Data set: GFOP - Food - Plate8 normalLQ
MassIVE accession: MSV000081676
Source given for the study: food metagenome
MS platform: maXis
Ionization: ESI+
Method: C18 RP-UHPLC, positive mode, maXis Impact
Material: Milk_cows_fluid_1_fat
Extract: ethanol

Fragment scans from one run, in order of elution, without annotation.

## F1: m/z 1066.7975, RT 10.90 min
# ProductMz | rel_int [%]
307.2664 | 100
308.2697 | 22
1064.4091 | 11
1064.0756 | 11
263.2399 | 10
133.0876 | 9
1064.7430 | 8
1063.7462 | 6
245.2271 | 5
309.2786 | 5
177.1144 | 5
1065.0773 | 4
195.1253 | 4
89.0620 | 4
165.0938 | 3
239.1489 | 3
351.2967 | 3
283.1795 | 3
1051.6926 | 2
311.2983 | 2
289.2543 | 2
191.1408 | 2

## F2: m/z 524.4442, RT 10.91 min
# ProductMz | rel_int [%]
165.0931 | 100
191.1412 | 98
522.6031 | 61
166.0961 | 13
192.1438 | 10
88.0776 | 5
205.1244 | 4
148.0990 | 4
137.0973 | 3
177.0922 | 2
193.1463 | 1
167.0997 | 1
270.3182 | 1

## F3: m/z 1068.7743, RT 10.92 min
# ProductMz | rel_int [%]
307.2665 | 100
1068.7715 | 20
308.2693 | 19
263.2403 | 9
133.0876 | 9
309.2793 | 7
245.2290 | 6
177.1155 | 4
1067.2545 | 4
239.1510 | 4
1064.7488 | 4
1065.0620 | 4
1066.7672 | 3
89.0614 | 3
195.1245 | 3
351.2917 | 3
165.0942 | 3
283.1799 | 3
289.2554 | 3
1064.4093 | 2
833.4782 | 2
1051.6799 | 2

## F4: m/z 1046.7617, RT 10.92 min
# ProductMz | rel_int [%]
307.2663 | 100
308.2704 | 20
1046.7585 | 15
263.2388 | 11
133.0872 | 9
309.2800 | 7
191.1416 | 7
245.2285 | 4
1045.2480 | 3
177.1146 | 3
283.1768 | 3
1044.7419 | 3
963.6293 | 3
165.0935 | 3
195.1247 | 3
89.0604 | 3
239.1537 | 2
109.1025 | 2
351.2966 | 2
311.2975 | 2
327.2059 | 2
1043.7784 | 2

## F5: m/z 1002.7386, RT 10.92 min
# ProductMz | rel_int [%]
307.2664 | 100
308.2702 | 25
1002.7341 | 18
309.2799 | 12
263.2393 | 10
133.0886 | 8
245.2276 | 5
177.1152 | 4
1000.7130 | 4
239.1495 | 3
165.0935 | 3
89.0627 | 3
195.1257 | 3
1001.2114 | 3
310.2841 | 3
264.2440 | 2
351.2938 | 2
191.1417 | 2
283.2680 | 2
283.1763 | 2
175.1503 | 2
289.2564 | 2

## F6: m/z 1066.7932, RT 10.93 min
# ProductMz | rel_int [%]
307.2668 | 100
308.2705 | 23
1064.4087 | 11
1064.0774 | 11
263.2401 | 10
133.0876 | 8
1064.7426 | 8
1063.7422 | 7
245.2305 | 5
309.2774 | 5
1065.0756 | 5
177.1133 | 5
239.1518 | 3
195.1235 | 3
283.1756 | 3
165.0930 | 3
89.0606 | 3
191.1409 | 3
1051.6895 | 2
327.2058 | 2
264.2437 | 2
151.0972 | 2

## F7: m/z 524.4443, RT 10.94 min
# ProductMz | rel_int [%]
165.0929 | 100
191.1413 | 95
522.6030 | 56
166.0965 | 12
192.1445 | 10
88.0781 | 4
205.1249 | 4
148.0976 | 3
137.0980 | 2
177.0949 | 1
193.1476 | 1
113.0837 | 1
270.3181 | 1

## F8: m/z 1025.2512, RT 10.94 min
# ProductMz | rel_int [%]
307.2665 | 100
1025.2521 | 33
308.2705 | 25
1023.7387 | 15
309.2789 | 9
133.0880 | 8
263.2391 | 7
245.2286 | 5
165.0926 | 4
1023.2306 | 4
177.1146 | 4
351.2950 | 3
195.1259 | 3
191.1407 | 3
239.1522 | 3
1022.7316 | 3
919.6035 | 2
89.0615 | 2
283.1776 | 2
311.2962 | 2
1022.2701 | 2
109.1036 | 2

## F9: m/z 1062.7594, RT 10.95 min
# ProductMz | rel_int [%]
307.2665 | 100
308.2694 | 22
133.0875 | 10
263.2394 | 9
309.2787 | 7
245.2299 | 6
177.1151 | 5
89.0621 | 4
165.0926 | 4
195.1248 | 4
239.1513 | 3
283.1778 | 3
351.2944 | 3
1059.7560 | 2
1060.7710 | 2
1062.7748 | 2
123.1174 | 2
1059.2772 | 2
333.2809 | 2
191.1402 | 2
264.2422 | 2
1051.6903 | 2

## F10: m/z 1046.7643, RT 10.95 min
# ProductMz | rel_int [%]
307.2668 | 100
308.2713 | 22
1046.7571 | 15
263.2397 | 9
133.0880 | 8
191.1412 | 8
309.2794 | 7
245.2284 | 6
177.1140 | 4
1044.7380 | 4
165.0939 | 4
195.1251 | 3
283.1781 | 3
239.1526 | 3
1045.2462 | 3
351.2962 | 2
89.0616 | 2
963.6370 | 2
137.1339 | 2
163.1500 | 2
264.2425 | 2
745.4280 | 2

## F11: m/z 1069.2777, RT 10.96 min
# ProductMz | rel_int [%]
307.2667 | 100
308.2711 | 23
1069.2777 | 22
1067.7675 | 20
263.2387 | 10
133.0888 | 8
309.2802 | 6
245.2299 | 5
177.1144 | 4
283.1765 | 4
1067.2662 | 4
239.1513 | 4
1066.7701 | 4
195.1253 | 3
165.0929 | 3
1065.0702 | 3
89.0614 | 3
123.1181 | 3
333.2829 | 3
1051.6942 | 2
191.1409 | 2
264.2428 | 2

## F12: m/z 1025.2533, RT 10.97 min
# ProductMz | rel_int [%]
307.2670 | 100
1025.2528 | 32
308.2700 | 22
1023.7390 | 14
309.2808 | 10
263.2408 | 8
133.0886 | 6
245.2287 | 5
1023.2218 | 5
177.1157 | 4
165.0943 | 4
195.1247 | 3
1022.7097 | 3
89.0626 | 3
1022.7775 | 2
919.5983 | 2
239.1509 | 2
264.2464 | 2
963.6335 | 2
191.1416 | 2
351.2951 | 2
283.1749 | 2

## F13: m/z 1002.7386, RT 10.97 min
# ProductMz | rel_int [%]
307.2670 | 100
308.2704 | 21
1002.7328 | 21
309.2784 | 11
263.2404 | 10
133.0878 | 9
245.2296 | 5
165.0926 | 5
1000.7025 | 5
177.1148 | 4
1001.2156 | 3
239.1507 | 3
351.2935 | 3
310.2829 | 3
89.0618 | 3
283.2673 | 3
195.1264 | 2
305.2517 | 2
333.2804 | 2
289.2586 | 2
311.2973 | 2
95.0878 | 2

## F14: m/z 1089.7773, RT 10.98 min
# ProductMz | rel_int [%]
307.2665 | 100
308.2701 | 23
1089.7804 | 20
263.2411 | 10
133.0874 | 9
245.2302 | 6
309.2802 | 5
177.1147 | 4
239.1507 | 4
877.5038 | 3
283.1792 | 3
195.1245 | 2
264.2439 | 2
165.0944 | 2
351.2948 | 2
89.0615 | 2
166.0936 | 2
311.3029 | 2
1087.7540 | 2
501.3864 | 2
1087.7946 | 2
1088.0962 | 2

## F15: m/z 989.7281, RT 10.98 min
# ProductMz | rel_int [%]
307.2670 | 100
989.7233 | 22
308.2695 | 21
133.0883 | 12
263.2400 | 11
309.2791 | 9
245.2275 | 6
177.1136 | 5
789.4564 | 4
165.0922 | 4
283.2697 | 3
283.1785 | 3
89.0621 | 3
195.1250 | 3
239.1527 | 3
351.2923 | 2
264.2458 | 2
109.1025 | 2
987.6985 | 2
699.4720 | 2
988.2138 | 2
175.1507 | 2

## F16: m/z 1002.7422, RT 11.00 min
# ProductMz | rel_int [%]
307.2669 | 100
1002.7344 | 19
308.2690 | 18
309.2805 | 12
263.2407 | 8
133.0875 | 7
245.2273 | 5
177.1147 | 5
1001.2126 | 4
1000.7062 | 4
195.1243 | 4
89.0620 | 3
165.0926 | 3
310.2858 | 3
239.1520 | 3
191.1408 | 2
351.2964 | 2
831.5512 | 2
283.1796 | 2
123.1160 | 2
657.3676 | 2
95.0859 | 2

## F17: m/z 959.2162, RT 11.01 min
# ProductMz | rel_int [%]
307.2668 | 100
959.2119 | 28
308.2690 | 25
309.2810 | 22
957.7016 | 17
263.2390 | 12
165.0928 | 9
133.0885 | 9
245.2296 | 7
177.1156 | 5
310.2844 | 5
191.1400 | 5
957.1813 | 4
89.0624 | 4
956.6677 | 4
283.2662 | 3
195.1230 | 3
957.3377 | 3
264.2463 | 3
289.2575 | 2
351.2955 | 2
745.4208 | 2

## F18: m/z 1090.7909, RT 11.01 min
# ProductMz | rel_int [%]
307.2664 | 100
1090.7858 | 20
308.2701 | 20
133.0884 | 14
263.2389 | 11
1089.2830 | 8
245.2278 | 6
309.2777 | 6
1088.7688 | 6
177.1156 | 4
89.0615 | 4
239.1513 | 3
1087.7849 | 3
311.2977 | 3
877.5085 | 3
283.1792 | 3
327.2044 | 2
289.2570 | 2
789.4642 | 2
151.1498 | 2
1087.2999 | 2
351.2944 | 2

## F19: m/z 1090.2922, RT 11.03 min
# ProductMz | rel_int [%]
307.2666 | 100
1090.2836 | 25
308.2701 | 23
263.2414 | 9
133.0871 | 8
1088.7792 | 6
177.1152 | 5
89.0619 | 4
239.1523 | 4
245.2297 | 4
309.2790 | 4
877.5127 | 4
283.1801 | 3
1087.4250 | 3
165.0919 | 3
195.1269 | 3
311.2982 | 3
351.2890 | 2
1087.3043 | 2
1087.7960 | 2
264.2446 | 2
109.1033 | 2

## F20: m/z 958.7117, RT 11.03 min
# ProductMz | rel_int [%]
307.2668 | 100
958.7091 | 31
308.2699 | 22
309.2815 | 18
263.2405 | 12
133.0882 | 10
165.0929 | 9
177.1145 | 7
245.2288 | 6
310.2850 | 5
956.6899 | 4
191.1417 | 4
530.4607 | 3
957.1941 | 3
195.1253 | 3
289.2586 | 3
283.1776 | 3
109.1036 | 3
569.3259 | 3
175.1508 | 2
875.5721 | 2
264.2447 | 2

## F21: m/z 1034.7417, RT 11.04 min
# ProductMz | rel_int [%]
307.2665 | 100
308.2697 | 19
1034.7272 | 12
133.0878 | 9
263.2404 | 6
309.2795 | 6
245.2290 | 5
177.1131 | 4
165.0922 | 4
283.1779 | 4
1033.2394 | 3
239.1528 | 3
1032.7323 | 3
351.2960 | 3
195.1261 | 3
289.2569 | 2
1031.7306 | 2
191.1409 | 2
333.2888 | 2
305.2484 | 2
311.2959 | 2
1032.2439 | 2

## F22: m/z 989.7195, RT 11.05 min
# ProductMz | rel_int [%]
307.2669 | 100
308.2705 | 21
989.7265 | 18
133.0878 | 11
309.2798 | 10
263.2410 | 8
245.2305 | 7
789.4582 | 6
177.1132 | 5
165.0930 | 5
89.0625 | 4
195.1248 | 4
239.1499 | 3
283.2672 | 3
351.2911 | 3
109.1032 | 3
283.1798 | 3
191.1406 | 3
95.0888 | 3
790.4586 | 2
123.1182 | 2
289.2569 | 2

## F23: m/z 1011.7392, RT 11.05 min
# ProductMz | rel_int [%]
307.2665 | 100
308.2705 | 24
1011.7394 | 14
263.2411 | 8
133.0868 | 8
309.2790 | 7
245.2289 | 5
165.0926 | 5
177.1140 | 3
1009.7051 | 3
195.1246 | 3
191.1420 | 3
89.0612 | 3
351.2943 | 3
239.1511 | 2
283.1779 | 2
1010.0312 | 2
283.2679 | 2
264.2451 | 2
333.2829 | 2
151.0993 | 2
221.1408 | 2

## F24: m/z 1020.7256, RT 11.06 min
# ProductMz | rel_int [%]
307.2669 | 100
308.2698 | 21
263.2396 | 9
133.0879 | 8
309.2803 | 7
165.0933 | 5
245.2290 | 5
177.1135 | 3
239.1513 | 3
89.0614 | 3
919.6025 | 3
195.1252 | 3
351.2920 | 2
191.1426 | 2
289.2547 | 2
283.1808 | 2
165.1668 | 2
327.2063 | 2
333.2814 | 2
920.6159 | 2
95.0876 | 1
1007.6553 | 1

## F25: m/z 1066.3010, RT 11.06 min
# ProductMz | rel_int [%]
307.2667 | 100
308.2706 | 25
263.2388 | 12
1064.4071 | 12
1064.0743 | 11
1064.7399 | 9
1063.7440 | 8
133.0875 | 8
245.2266 | 5
309.2785 | 5
177.1140 | 5
165.0935 | 4
89.0614 | 4
239.1517 | 4
1062.7717 | 4
351.2950 | 3
283.1796 | 3
195.1262 | 3
1051.6907 | 3
289.2566 | 3
327.2042 | 2
191.1403 | 2

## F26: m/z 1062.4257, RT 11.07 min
# ProductMz | rel_int [%]
307.2666 | 100
308.2701 | 19
263.2395 | 11
133.0878 | 9
245.2286 | 7
309.2781 | 5
177.1158 | 5
1058.7616 | 3
283.1790 | 3
239.1521 | 3
195.1240 | 3
327.2076 | 3
1051.6879 | 3
264.2444 | 2
165.0929 | 2
1060.7657 | 2
191.1424 | 2
311.3002 | 2
1059.2767 | 2
1060.2668 | 2
89.0611 | 2
833.4843 | 2

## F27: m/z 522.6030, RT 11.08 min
# ProductMz | rel_int [%]
165.0933 | 100
191.1414 | 96
522.6033 | 52
166.0969 | 12
192.1449 | 10
88.0783 | 5
137.0989 | 3
205.1254 | 3
148.0986 | 3
177.0923 | 2
100.0787 | 1
429.3796 | 1
113.0859 | 1
520.5906 | 1

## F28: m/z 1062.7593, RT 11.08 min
# ProductMz | rel_int [%]
307.2666 | 100
308.2691 | 21
263.2394 | 10
133.0870 | 8
245.2281 | 8
309.2778 | 5
165.0925 | 4
177.1129 | 4
89.0615 | 4
1062.7684 | 4
239.1530 | 3
1059.7581 | 3
195.1269 | 3
1060.7693 | 3
289.2570 | 3
283.1790 | 3
1060.2721 | 3
351.2935 | 2
1051.6787 | 2
1052.6947 | 2
311.2940 | 2
264.2419 | 2

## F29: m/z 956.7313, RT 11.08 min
# ProductMz | rel_int [%]
307.2668 | 100
308.2707 | 24
165.0940 | 19
309.2809 | 18
263.2403 | 11
245.2301 | 10
133.0885 | 9
191.1414 | 8
177.1147 | 4
89.0610 | 4
310.2831 | 3
166.0967 | 3
109.1030 | 3
264.2423 | 3
619.5164 | 3
149.1362 | 3
283.1790 | 2
351.2934 | 2
195.1255 | 2
239.1483 | 2
311.2986 | 2
743.5005 | 2

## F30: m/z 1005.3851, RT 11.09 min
# ProductMz | rel_int [%]
307.2666 | 100
1003.2382 | 34
1002.7367 | 31
308.2708 | 25
1003.7431 | 19
1002.2314 | 17
1001.7269 | 14
263.2395 | 11
1005.3748 | 11
133.0871 | 7
309.2778 | 6
245.2302 | 5
177.1139 | 5
165.0931 | 5
195.1243 | 4
89.0625 | 3
123.1185 | 3
191.1414 | 3
351.2904 | 3
283.1786 | 3
95.0872 | 3
239.1522 | 2

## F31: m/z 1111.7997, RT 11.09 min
# ProductMz | rel_int [%]
307.2671 | 100
1111.7957 | 29
308.2711 | 25
1108.4347 | 11
133.0870 | 9
1108.0999 | 9
309.2790 | 8
263.2404 | 8
1108.7743 | 7
245.2313 | 7
921.5351 | 6
1107.7856 | 5
89.0622 | 5
165.0929 | 4
311.2990 | 4
177.1144 | 4
1109.1071 | 4
351.2913 | 4
283.1776 | 3
191.1426 | 3
264.2444 | 3
166.0911 | 3

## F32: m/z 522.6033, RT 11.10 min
# ProductMz | rel_int [%]
165.0932 | 100
191.1414 | 91
522.6033 | 50
192.1448 | 10
166.0969 | 9
148.0989 | 5
88.0784 | 4
205.1244 | 4
137.0976 | 2
177.0930 | 1
270.3218 | 1
113.0855 | 1
429.3781 | 1
149.0976 | 1
173.1302 | 1

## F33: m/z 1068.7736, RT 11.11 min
# ProductMz | rel_int [%]
307.2667 | 100
1068.7755 | 30
308.2700 | 21
133.0872 | 12
263.2394 | 11
1066.7660 | 7
165.0946 | 6
309.2779 | 6
245.2300 | 6
1067.2616 | 6
177.1142 | 5
1065.0780 | 4
239.1515 | 4
89.0619 | 4
1051.6908 | 4
1064.7445 | 4
283.1799 | 3
351.2924 | 3
833.4825 | 3
1065.4236 | 2
1052.6907 | 2
195.1245 | 2

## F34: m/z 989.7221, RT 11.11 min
# ProductMz | rel_int [%]
307.2674 | 100
308.2696 | 21
989.7316 | 21
263.2389 | 9
133.0876 | 9
309.2818 | 8
245.2296 | 5
789.4575 | 5
89.0608 | 4
195.1224 | 4
165.0932 | 3
239.1503 | 3
283.1789 | 3
177.1126 | 3
351.2933 | 3
283.2657 | 3
987.7184 | 2
109.1038 | 2
191.1416 | 2
289.2582 | 2
986.6871 | 2
988.2152 | 2

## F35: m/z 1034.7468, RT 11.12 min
# ProductMz | rel_int [%]
307.2666 | 100
308.2700 | 25
133.0876 | 10
263.2418 | 8
1032.7401 | 6
309.2807 | 6
177.1152 | 5
245.2283 | 4
89.0612 | 4
239.1519 | 4
351.2890 | 3
1033.2410 | 3
195.1265 | 3
191.1396 | 3
264.2441 | 3
1031.7291 | 2
283.1821 | 2
289.2550 | 2
165.0942 | 2
246.2392 | 2
1032.2539 | 2
95.0874 | 2

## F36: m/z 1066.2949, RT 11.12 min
# ProductMz | rel_int [%]
307.2672 | 100
308.2702 | 23
1064.4100 | 12
1064.0768 | 11
1064.7471 | 10
1063.7405 | 8
133.0874 | 8
263.2391 | 8
245.2301 | 6
177.1153 | 5
309.2791 | 5
239.1520 | 4
1062.7769 | 4
1062.2721 | 3
1051.6896 | 3
195.1246 | 3
833.4786 | 3
283.1782 | 3
351.2953 | 3
311.2992 | 3
165.0928 | 2
89.0617 | 2

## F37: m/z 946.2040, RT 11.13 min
# ProductMz | rel_int [%]
516.4481 | 100
165.0932 | 61
307.2673 | 57
517.4515 | 33
946.2057 | 22
308.2700 | 13
283.2661 | 9
263.2402 | 8
166.0951 | 7
309.2791 | 7
133.0878 | 6
518.4544 | 6
191.1406 | 5
245.2290 | 4
429.3799 | 4
944.6992 | 3
514.4324 | 3
177.1163 | 3
89.0618 | 2
515.4362 | 2
284.2707 | 2
289.2589 | 2

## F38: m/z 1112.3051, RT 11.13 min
# ProductMz | rel_int [%]
307.2672 | 100
1112.2997 | 32
308.2700 | 26
263.2392 | 13
309.2802 | 9
1108.7758 | 9
133.0882 | 7
245.2281 | 7
1108.4342 | 5
1110.7972 | 5
177.1145 | 5
921.5325 | 5
1108.0986 | 4
1109.1027 | 4
165.0930 | 4
239.1530 | 4
283.1772 | 3
89.0625 | 3
311.2975 | 3
922.5416 | 3
264.2453 | 3
1109.4261 | 3

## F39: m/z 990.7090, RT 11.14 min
# ProductMz | rel_int [%]
307.2670 | 100
308.2710 | 24
988.7198 | 24
990.7046 | 17
133.0880 | 11
263.2404 | 9
309.2810 | 8
245.2293 | 7
165.0930 | 5
177.1135 | 4
89.0623 | 4
239.1504 | 4
195.1228 | 3
283.1776 | 3
283.2672 | 3
310.2854 | 3
95.0878 | 2
151.1509 | 2
351.2928 | 2
191.1398 | 2
161.1360 | 2
307.2010 | 2

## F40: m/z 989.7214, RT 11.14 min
# ProductMz | rel_int [%]
307.2669 | 100
308.2705 | 23
989.7286 | 23
263.2405 | 10
133.0878 | 9
309.2792 | 7
245.2288 | 7
165.0948 | 5
177.1137 | 4
789.4568 | 4
239.1527 | 4
89.0617 | 4
283.2708 | 4
109.1024 | 3
988.2059 | 3
283.1788 | 3
195.1277 | 3
147.1193 | 2
264.2423 | 2
327.2068 | 2
310.2840 | 2
987.6947 | 2

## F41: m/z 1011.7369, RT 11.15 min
# ProductMz | rel_int [%]
307.2666 | 100
308.2699 | 21
1011.7434 | 13
263.2403 | 10
133.0882 | 8
309.2773 | 6
165.0923 | 6
245.2298 | 4
1009.7021 | 3
1010.0422 | 3
283.2655 | 3
239.1508 | 3
177.1131 | 3
351.2917 | 2
191.1432 | 2
89.0616 | 2
289.2564 | 2
283.1768 | 2
195.1242 | 2
246.2306 | 2
281.2489 | 2
363.2495 | 2

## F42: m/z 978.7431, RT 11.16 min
# ProductMz | rel_int [%]
307.2669 | 100
309.2826 | 29
308.2708 | 19
263.2389 | 11
976.3575 | 10
976.0237 | 8
133.0883 | 7
165.0943 | 7
245.2291 | 7
310.2867 | 6
976.6943 | 5
975.6871 | 4
177.1133 | 4
89.0616 | 3
195.1257 | 3
191.1433 | 3
977.0272 | 3
109.1044 | 3
289.2547 | 3
283.2644 | 2
95.0879 | 2
351.2944 | 2

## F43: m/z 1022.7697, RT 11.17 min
# ProductMz | rel_int [%]
307.2669 | 100
308.2701 | 25
1020.0436 | 12
1020.3851 | 10
309.2819 | 9
263.2383 | 9
1019.7130 | 8
1020.7209 | 8
165.0930 | 6
245.2294 | 5
133.0883 | 5
919.6022 | 4
195.1237 | 3
920.6082 | 3
177.1144 | 3
191.1429 | 3
89.0624 | 3
1021.0491 | 2
351.2919 | 2
1021.2578 | 2
239.1526 | 2
1007.6487 | 2

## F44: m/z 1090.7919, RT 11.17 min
# ProductMz | rel_int [%]
307.2673 | 100
1090.7860 | 32
308.2691 | 25
1089.2743 | 13
263.2401 | 12
133.0884 | 11
1088.7777 | 9
309.2772 | 7
877.5076 | 6
245.2301 | 6
177.1141 | 5
165.0930 | 4
239.1527 | 4
351.2938 | 4
264.2428 | 3
195.1248 | 3
1087.8066 | 3
188.1061 | 3
289.2562 | 2
144.0803 | 2
1087.7509 | 2
283.1816 | 2

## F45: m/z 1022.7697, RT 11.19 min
# ProductMz | rel_int [%]
307.2670 | 100
308.2706 | 20
1020.0479 | 12
1020.3865 | 10
309.2803 | 10
1020.7168 | 8
1019.7159 | 8
263.2407 | 7
165.0936 | 7
133.0878 | 6
1021.0484 | 5
245.2295 | 5
177.1147 | 4
919.6079 | 3
239.1527 | 2
920.6038 | 2
195.1255 | 2
1007.6566 | 2
89.0627 | 2
264.2446 | 2
701.4037 | 2
283.1750 | 1

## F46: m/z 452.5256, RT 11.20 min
# ProductMz | rel_int [%]
452.5233 | 100
187.0373 | 15

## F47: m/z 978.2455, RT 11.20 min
# ProductMz | rel_int [%]
307.2667 | 100
309.2816 | 27
308.2703 | 24
263.2393 | 11
976.0164 | 9
976.3623 | 9
165.0921 | 7
133.0875 | 6
245.2296 | 5
976.6943 | 5
310.2881 | 5
191.1413 | 5
177.1134 | 4
975.6793 | 4
239.1537 | 3
166.0958 | 2
109.1011 | 2
95.0878 | 2
175.1508 | 2
281.2492 | 2
351.2961 | 2
163.1493 | 2

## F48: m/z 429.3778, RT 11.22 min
# ProductMz | rel_int [%]
165.0928 | 100
167.0714 | 14
429.3797 | 11
163.1132 | 10
166.0973 | 10
205.1236 | 9
164.0791 | 9
191.1095 | 8
177.0933 | 8
151.0772 | 7
427.3404 | 6
149.0978 | 6
163.0806 | 5
179.1084 | 4
365.1065 | 4
193.0896 | 4
164.1139 | 3
152.0840 | 3
207.1048 | 3

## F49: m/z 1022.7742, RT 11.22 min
# ProductMz | rel_int [%]
307.2671 | 100
308.2701 | 22
1020.3812 | 11
1020.0486 | 10
133.0876 | 7
263.2399 | 7
309.2794 | 7
1020.7182 | 7
165.0927 | 7
1019.7166 | 6
1021.0503 | 5
245.2289 | 5
195.1243 | 4
177.1142 | 4
239.1521 | 2
919.6021 | 2
311.2979 | 2
289.2565 | 2
351.2968 | 2
89.0623 | 2
191.1422 | 2
920.6155 | 2

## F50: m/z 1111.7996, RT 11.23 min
# ProductMz | rel_int [%]
307.2670 | 100
1111.7927 | 32
308.2712 | 24
133.0878 | 12
263.2408 | 10
1108.1039 | 10
309.2805 | 10
1108.7729 | 10
1108.4374 | 9
245.2299 | 7
921.5364 | 6
1109.1063 | 4
165.0932 | 4
1107.7729 | 4
239.1495 | 4
351.2940 | 4
1109.4426 | 4
195.1259 | 3
177.1138 | 3
166.0912 | 3
614.4035 | 3
1109.8278 | 3

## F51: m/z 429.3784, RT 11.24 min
# ProductMz | rel_int [%]
165.0932 | 100
164.0828 | 14
167.0719 | 12
166.0955 | 12
191.1102 | 10
149.0976 | 9
429.3781 | 9
151.0797 | 8
137.0958 | 7
163.0779 | 7
163.1135 | 7
205.1221 | 6
427.3472 | 6
136.0790 | 5
177.0906 | 5
365.1052 | 5
219.1416 | 4
175.1159 | 3

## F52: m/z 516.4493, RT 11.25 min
# ProductMz | rel_int [%]
165.0931 | 100
175.1466 | 68
191.1418 | 35
166.0970 | 25
114.0930 | 11
205.1289 | 6
514.5288 | 5

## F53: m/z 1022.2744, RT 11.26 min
# ProductMz | rel_int [%]
307.2668 | 100
308.2705 | 21
1020.0518 | 16
1020.3860 | 10
1020.7203 | 10
1019.7146 | 9
263.2410 | 8
309.2799 | 8
165.0930 | 7
245.2283 | 5
133.0886 | 5
177.1151 | 4
919.6090 | 3
264.2430 | 2
289.2570 | 2
191.1396 | 2
1007.6672 | 2
195.1261 | 2
239.1528 | 2
283.1792 | 2
246.2278 | 2
89.0615 | 2

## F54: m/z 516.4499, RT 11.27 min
# ProductMz | rel_int [%]
165.0930 | 100
175.1468 | 42
191.1430 | 26
166.0957 | 17
514.5403 | 10
205.1249 | 6
114.0945 | 5
88.0764 | 5
177.0907 | 5
176.1506 | 4
165.0635 | 4

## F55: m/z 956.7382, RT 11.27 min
# ProductMz | rel_int [%]
307.2672 | 100
309.2819 | 30
308.2703 | 26
165.0934 | 23
191.1418 | 15
263.2394 | 15
133.0887 | 10
310.2872 | 9
245.2299 | 7
177.1138 | 5
89.0618 | 5
530.4600 | 4
264.2419 | 3
351.2925 | 3
195.1281 | 3
135.1199 | 3
175.1516 | 3
166.0961 | 3
192.1495 | 2
109.1040 | 2
429.3831 | 2
743.4956 | 2

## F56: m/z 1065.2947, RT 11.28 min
# ProductMz | rel_int [%]
307.2673 | 100
308.2703 | 25
263.2401 | 11
133.0874 | 11
1063.7401 | 9
245.2289 | 7
1062.2731 | 7
309.2790 | 6
1061.7638 | 6
1062.7732 | 5
239.1532 | 4
177.1161 | 4
195.1258 | 4
1051.6892 | 3
833.4795 | 3
1063.2859 | 3
165.0943 | 3
289.2539 | 3
191.1420 | 2
151.0974 | 2
613.3429 | 2
1052.7000 | 2

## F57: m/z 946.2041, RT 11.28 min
# ProductMz | rel_int [%]
516.4475 | 100
165.0935 | 54
307.2677 | 50
517.4512 | 32
946.2064 | 25
308.2710 | 11
283.2677 | 8
309.2833 | 7
166.0972 | 7
518.4512 | 6
263.2419 | 5
133.0897 | 5
944.7004 | 4
191.1438 | 3
245.2295 | 3
429.3753 | 3
514.4312 | 2
205.1231 | 2
177.1153 | 2
195.1246 | 2
796.5781 | 2
307.2130 | 2

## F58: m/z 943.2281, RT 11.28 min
# ProductMz | rel_int [%]
516.4485 | 100
165.0933 | 62
307.2668 | 58
517.4498 | 38
308.2716 | 13
283.2675 | 12
263.2422 | 7
518.4551 | 7
309.2799 | 6
191.1424 | 5
166.0961 | 4
133.0871 | 4
245.2297 | 4
284.2697 | 4
429.3766 | 3
514.4367 | 2
515.4361 | 2
310.2924 | 2
121.1046 | 2
175.1506 | 1
205.1257 | 1
941.6656 | 1

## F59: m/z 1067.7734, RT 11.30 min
# ProductMz | rel_int [%]
307.2667 | 100
1067.7670 | 31
308.2701 | 23
1064.4102 | 14
1064.0750 | 13
133.0878 | 11
1064.7483 | 10
263.2415 | 9
309.2791 | 8
1063.7457 | 7
1065.0814 | 5
89.0621 | 5
245.2309 | 5
1051.6903 | 4
833.4865 | 4
165.0934 | 4
177.1124 | 4
1052.7010 | 3
239.1510 | 3
1065.4142 | 3
965.5664 | 3
289.2568 | 2

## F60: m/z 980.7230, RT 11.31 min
# ProductMz | rel_int [%]
307.2662 | 100
980.7222 | 44
309.2828 | 22
308.2715 | 18
263.2404 | 12
133.0882 | 10
165.0930 | 8
245.2287 | 8
979.2036 | 8
978.6951 | 7
310.2874 | 6
177.1141 | 6
283.2650 | 5
89.0631 | 4
613.3480 | 3
163.1513 | 2
977.0251 | 2
976.6975 | 2
191.1403 | 2
239.1514 | 2
787.5243 | 2
175.1511 | 2

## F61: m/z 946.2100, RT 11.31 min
# ProductMz | rel_int [%]
516.4479 | 100
165.0930 | 64
307.2668 | 50
517.4509 | 34
946.2018 | 24
308.2708 | 9
309.2804 | 8
283.2680 | 8
518.4563 | 7
133.0885 | 6
166.0968 | 6
429.3783 | 5
263.2379 | 5
191.1410 | 4
245.2281 | 4
195.1252 | 3
95.0889 | 2
942.6661 | 2
515.4407 | 2
205.1248 | 2
519.4545 | 2
161.1335 | 2

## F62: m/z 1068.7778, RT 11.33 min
# ProductMz | rel_int [%]
307.2669 | 100
1068.7738 | 48
308.2711 | 27
1067.2611 | 16
1066.7594 | 12
263.2412 | 12
309.2801 | 10
1065.0740 | 6
1064.7433 | 6
245.2283 | 6
133.0871 | 6
177.1142 | 5
89.0615 | 4
1051.6841 | 4
1064.4088 | 4
833.4882 | 4
311.2982 | 3
165.0928 | 3
834.4858 | 3
1052.6909 | 3
1066.2944 | 3
283.1796 | 3

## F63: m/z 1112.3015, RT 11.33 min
# ProductMz | rel_int [%]
307.2673 | 100
1112.2960 | 45
308.2707 | 24
263.2401 | 11
1110.7955 | 10
133.0886 | 9
1108.7742 | 9
309.2827 | 9
1108.4352 | 7
245.2301 | 6
1108.1014 | 5
165.0926 | 5
311.2964 | 5
921.5330 | 4
1109.1038 | 4
177.1149 | 4
1109.7971 | 4
922.5368 | 3
89.0615 | 3
239.1501 | 3
195.1252 | 3
351.2913 | 3
